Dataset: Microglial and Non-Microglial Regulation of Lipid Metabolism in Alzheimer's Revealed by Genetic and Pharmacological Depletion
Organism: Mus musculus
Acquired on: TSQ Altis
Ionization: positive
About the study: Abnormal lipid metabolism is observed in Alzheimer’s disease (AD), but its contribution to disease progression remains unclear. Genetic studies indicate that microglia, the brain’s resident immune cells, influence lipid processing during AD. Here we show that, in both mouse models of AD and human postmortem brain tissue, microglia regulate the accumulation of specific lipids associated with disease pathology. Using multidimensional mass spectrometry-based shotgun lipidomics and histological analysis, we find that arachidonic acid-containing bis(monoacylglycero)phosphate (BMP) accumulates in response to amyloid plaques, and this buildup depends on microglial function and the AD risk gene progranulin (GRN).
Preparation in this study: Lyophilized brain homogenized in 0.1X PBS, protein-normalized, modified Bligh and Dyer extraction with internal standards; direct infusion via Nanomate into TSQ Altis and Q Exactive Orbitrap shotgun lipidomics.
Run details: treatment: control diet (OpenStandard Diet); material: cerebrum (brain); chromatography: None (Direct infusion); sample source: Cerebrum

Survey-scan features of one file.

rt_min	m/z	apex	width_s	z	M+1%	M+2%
12.51	637.8	2.1e5	33	-	-	-
12.51	588.1	1.6e5	11	-	-	-
12.53	605.1	3.0e5	6	-	-	-
12.53	983.5	2.7e5	8	-	-	-
12.53	998.1	2.6e5	16	-	-	-
12.53	930.1	2.6e5	26	-	-	-
12.53	967.2	2.1e5	10	-	-	-
12.54	987.6	2.9e5	32	-	-	-
12.54	626.0	2.4e5	17	-	-	-
12.54	965.1	2.2e5	20	-	-	-
12.54	994.2	2.2e5	11	-	-	-
12.54	590.6	1.9e5	20	-	-	-
12.54	543.5	1.9e5	10	-	-	-
12.56	891.1	2.8e5	19	-	-	-
12.56	555.5	1.8e5	16	-	-	-
12.56	592.6	1.5e5	12	-	-	-
12.58	716.8	3.2e5	9	-	-	-
12.58	940.7	2.9e5	45	-	-	-
12.58	902.1	2.5e5	15	-	-	-
12.58	921.4	2.2e5	20	-	-	-
12.58	678.7	2.0e5	13	-	-	-
12.59	974.5	3.0e5	10	-	-	-
12.59	574.9	2.6e5	8	-	-	-
12.59	956.8	2.4e5	17	-	-	-
12.59	923.8	2.2e5	8	-	-	-
12.59	585.7	2.0e5	6	-	-	-
12.59	586.4	1.8e5	31	-	-	-
12.59	582.3	1.7e5	33	-	-	-
12.61	946.0	3.0e5	34	-	-	-
12.61	998.6	2.7e5	34	-	-	-
12.61	995.1	2.6e5	10	-	-	-
12.61	964.1	2.5e5	13	-	-	-
12.61	670.9	1.9e5	21	-	-	-
12.61	640.0	1.8e5	6	-	-	-
12.63	719.8	3.1e5	16	-	-	-
12.63	979.5	2.9e5	18	-	-	-
12.63	584.1	2.0e5	14	-	-	-
12.63	638.3	2.0e5	6	-	-	-
12.64	952.1	2.8e5	18	-	-	-
12.64	968.1	2.4e5	15	-	-	-
12.64	966.3	2.3e5	14	-	-	-
12.64	541.5	2.2e5	11	-	-	-
12.64	634.1	2.2e5	8	-	-	-
12.64	643.1	2.1e5	14	-	-	-
12.66	916.9	2.8e5	20	-	-	-
12.66	947.1	2.7e5	18	-	-	-
12.66	598.4	2.1e5	12	-	-	-
12.68	863.9	3.0e5	16	-	-	-
12.68	535.6	3.0e5	8	-	-	-
12.68	880.8	2.9e5	22	-	-	-
12.68	873.3	2.5e5	23	-	-	-
12.69	667.6	3.1e5	8	-	-	-
12.69	671.2	2.0e5	13	-	-	-
12.71	989.5	2.6e5	19	-	-	-
12.71	895.0	2.6e5	13	-	-	-
12.71	575.7	2.6e5	9	-	-	-
12.71	983.9	2.5e5	11	-	-	-
12.71	689.5	2.5e5	8	-	-	-
12.71	965.5	2.4e5	40	-	-	-
12.71	520.8	2.3e5	14	-	-	-
12.71	878.2	1.5e5	4	-	-	-
12.71	557.7	1.4e5	7	-	-	-
12.73	941.4	2.6e5	23	-	-	-
12.73	958.5	2.6e5	20	-	-	-
12.73	613.1	2.1e5	11	-	-	-
12.73	567.8	1.9e5	29	-	-	-
12.74	945.6	3.1e5	17	-	-	-
12.74	597.9	2.1e5	5	-	-	-
12.76	676.9	2.7e5	10	-	-	-
12.76	904.8	2.7e5	7	-	-	-
12.76	598.8	2.5e5	9	-	-	-
12.76	905.5	2.2e5	12	-	-	-
12.78	885.0	2.3e5	15	-	-	-
12.78	893.9	2.2e5	9	-	-	-
12.78	666.8	2.1e5	9	-	-	-
12.78	656.6	2.0e5	13	-	-	-
12.78	581.8	1.1e5	7	-	-	-
12.79	965.1	2.8e5	10	-	-	-
12.79	644.9	2.7e5	10	-	-	-
12.79	927.3	2.5e5	17	-	-	-
12.79	507.5	2.4e5	11	-	-	-
12.79	994.6	2.3e5	16	-	-	-
12.81	593.0	3.0e5	16	-	-	-
12.81	658.9	2.7e5	6	-	-	-
12.81	938.2	2.7e5	13	-	-	-
12.81	883.3	2.6e5	12	-	-	-
12.81	948.1	2.6e5	5	-	-	-
12.81	964.3	2.0e5	12	-	-	-
12.81	510.4	2.0e5	24	-	-	-
12.83	629.9	2.7e5	12	-	-	-
12.83	925.8	2.5e5	10	-	-	-
12.83	655.7	2.4e5	6	-	-	-
12.83	932.2	2.0e5	6	-	-	-
12.83	562.4	1.9e5	10	-	-	-
12.84	929.6	2.7e5	18	-	-	-
12.84	973.8	2.3e5	15	-	-	-
12.84	555.7	1.8e5	8	-	-	-
12.84	620.3	1.8e5	9	-	-	-
12.86	937.4	2.7e5	20	-	-	-
12.86	886.9	2.2e5	6	-	-	-
12.88	558.0	2.0e5	11	-	-	-
12.88	686.0	1.6e5	10	-	-	-
12.89	886.2	2.3e5	7	-	-	-
12.89	664.9	1.9e5	12	-	-	-
